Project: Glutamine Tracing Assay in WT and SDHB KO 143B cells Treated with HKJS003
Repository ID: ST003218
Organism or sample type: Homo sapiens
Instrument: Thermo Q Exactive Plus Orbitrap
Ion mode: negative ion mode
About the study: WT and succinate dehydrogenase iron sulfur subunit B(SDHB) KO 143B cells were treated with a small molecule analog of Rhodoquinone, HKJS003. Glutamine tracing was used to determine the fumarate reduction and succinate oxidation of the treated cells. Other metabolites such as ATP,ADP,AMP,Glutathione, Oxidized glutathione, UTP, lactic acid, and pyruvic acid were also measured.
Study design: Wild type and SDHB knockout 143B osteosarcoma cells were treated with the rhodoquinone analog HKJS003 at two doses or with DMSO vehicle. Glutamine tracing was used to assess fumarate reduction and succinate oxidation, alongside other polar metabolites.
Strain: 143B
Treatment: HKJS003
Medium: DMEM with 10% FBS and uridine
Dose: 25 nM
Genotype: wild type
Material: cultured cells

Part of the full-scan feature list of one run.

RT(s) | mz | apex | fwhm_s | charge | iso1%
606 | 111.044 | 5.6e4 | 22 | - | -
607 | 117.019 | 2.0e5 | 6 | - | -
607 | 152.059 | 6.0e4 | 13 | - | -
609 | 284.911 | 1.2e5 | 22 | 1 | 8
609 | 319.044 | 1.1e5 | 13 | - | -
609 | 234.914 | 7.1e4 | 55 | - | -
610 | 89.036 | 8.1e4 | 86 | - | -
610 | 241.012 | 1.3e5 | 12 | - | -
611 | 476.959 | 7.2e4 | 13 | - | -
611 | 164.115 | 6.8e4 | 15 | - | -
611 | 219.007 | 5.4e4 | 7 | - | -
611 | 136.039 | 5.4e4 | 6 | - | -
613 | 349.055 | 1.0e5 | 16 | - | -
613 | 199.001 | 9.2e4 | 10 | - | -
613 | 337.000 | 9.0e4 | 10 | - | -
613 | 416.967 | 8.2e4 | 11 | - | -
613 | 430.098 | 6.0e4 | 13 | - | -
613 | 103.998 | 5.5e4 | 31 | - | -
613 | 150.001 | 5.5e4 | 10 | - | -
613 | 519.053 | 1.5e5 | 9 | 1 | 15
613 | 425.081 | 1.0e5 | 12 | - | -
613 | 563.114 | 6.3e4 | 10 | 1 | 22
614 | 117.020 | 1.8e5 | 4 | - | -
614 | 378.982 | 1.6e5 | 13 | 1 | 8
614 | 252.925 | 9.1e4 | 35 | - | -
614 | 629.277 | 6.8e4 | 12 | 1 | 35
614 | 151.039 | 6.4e4 | 32 | - | -
614 | 238.085 | 6.2e4 | 6 | - | -
615 | 285.073 | 1.9e5 | 10 | - | -
615 | 401.061 | 9.7e4 | 9 | - | -
615 | 615.260 | 8.8e4 | 13 | 1 | 34
616 | 216.854 | 3.0e5 | 70 | - | -
616 | 403.009 | 2.6e5 | 11 | 1 | 21
616 | 207.088 | 9.3e4 | 6 | - | -
616 | 136.891 | 8.8e4 | 64 | - | -
616 | 189.041 | 7.6e4 | 6 | - | -
616 | 116.042 | 6.4e4 | 12 | - | -
616 | 271.095 | 5.9e4 | 7 | - | -
616 | 245.079 | 5.5e4 | 4 | - | -
617 | 217.854 | 7.4e4 | 42 | - | -
617 | 308.101 | 5.8e4 | 10 | - | -
617 | 84.027 | 5.5e4 | 7 | - | -
619 | 184.985 | 2.6e5 | 31 | - | -
619 | 287.117 | 8.1e4 | 10 | - | -
619 | 281.103 | 7.2e4 | 10 | - | -
620 | 79.029 | 6.7e4 | 16 | - | -
620 | 96.044 | 6.0e4 | 15 | - | -
620 | 199.098 | 6.0e4 | 10 | - | -
620 | 112.998 | 5.7e4 | 15 | - | -
620 | 192.077 | 5.5e4 | 10 | - | -
622 | 117.020 | 1.9e5 | 7 | - | -
622 | 136.949 | 1.3e5 | 70 | - | -
622 | 286.120 | 1.1e5 | 10 | - | -
622 | 132.039 | 9.8e4 | 19 | - | -
622 | 218.104 | 8.1e4 | 13 | - | -
622 | 201.089 | 8.1e4 | 13 | - | -
622 | 158.054 | 7.6e4 | 6 | - | -
622 | 153.091 | 7.6e4 | 55 | - | -
622 | 141.066 | 7.5e4 | 31 | - | -
622 | 220.084 | 7.0e4 | 8 | - | -
622 | 135.038 | 6.8e4 | 10 | - | -
622 | 118.004 | 6.8e4 | 19 | - | -
622 | 207.088 | 6.7e4 | 6 | - | -
622 | 234.100 | 6.6e4 | 16 | - | -
622 | 217.084 | 6.6e4 | 6 | - | -
622 | 160.070 | 6.4e4 | 6 | - | -
622 | 187.081 | 6.4e4 | 6 | - | -
622 | 108.032 | 6.3e4 | 10 | - | -
622 | 197.058 | 6.2e4 | 6 | - | -
622 | 164.065 | 6.2e4 | 15 | - | -
622 | 119.035 | 6.1e4 | 17 | - | -
622 | 122.071 | 5.7e4 | 10 | - | -
622 | 276.896 | 5.3e4 | 65 | - | -
623 | 119.043 | 7.0e4 | 7 | - | -
623 | 239.069 | 6.0e4 | 7 | - | -
623 | 180.989 | 5.8e4 | 15 | - | -
623 | 127.039 | 5.1e4 | 19 | - | -
624 | 294.832 | 1.7e5 | 45 | - | -
624 | 388.994 | 8.3e4 | 12 | 1 | 14
626 | 273.884 | 2.0e5 | 46 | - | -
626 | 271.058 | 1.2e5 | 11 | 1 | 10
626 | 200.173 | 5.6e4 | 26 | - | -
627 | 87.019 | 8.1e4 | 20 | - | -
627 | 118.050 | 7.0e4 | 15 | - | -
627 | 80.010 | 6.5e4 | 44 | - | -
629 | 176.941 | 8.1e4 | 31 | - | -
629 | 238.910 | 6.5e4 | 42 | - | -
629 | 111.044 | 6.3e4 | 16 | - | -
629 | 118.932 | 6.2e4 | 20 | - | -
629 | 140.034 | 5.7e4 | 15 | - | -
630 | 196.903 | 2.1e5 | 49 | - | -
630 | 168.981 | 1.3e5 | 12 | - | -
630 | 350.861 | 1.2e5 | 46 | 1 | 32
630 | 274.881 | 8.0e4 | 47 | - | -
630 | 97.028 | 6.2e4 | 26 | - | -
630 | 220.900 | 6.1e4 | 20 | - | -
630 | 295.832 | 5.6e4 | 35 | - | -
630 | 219.007 | 5.3e4 | 9 | - | -
631 | 224.916 | 5.1e4 | 29 | - | -
632 | 164.115 | 6.1e4 | 13 | - | -
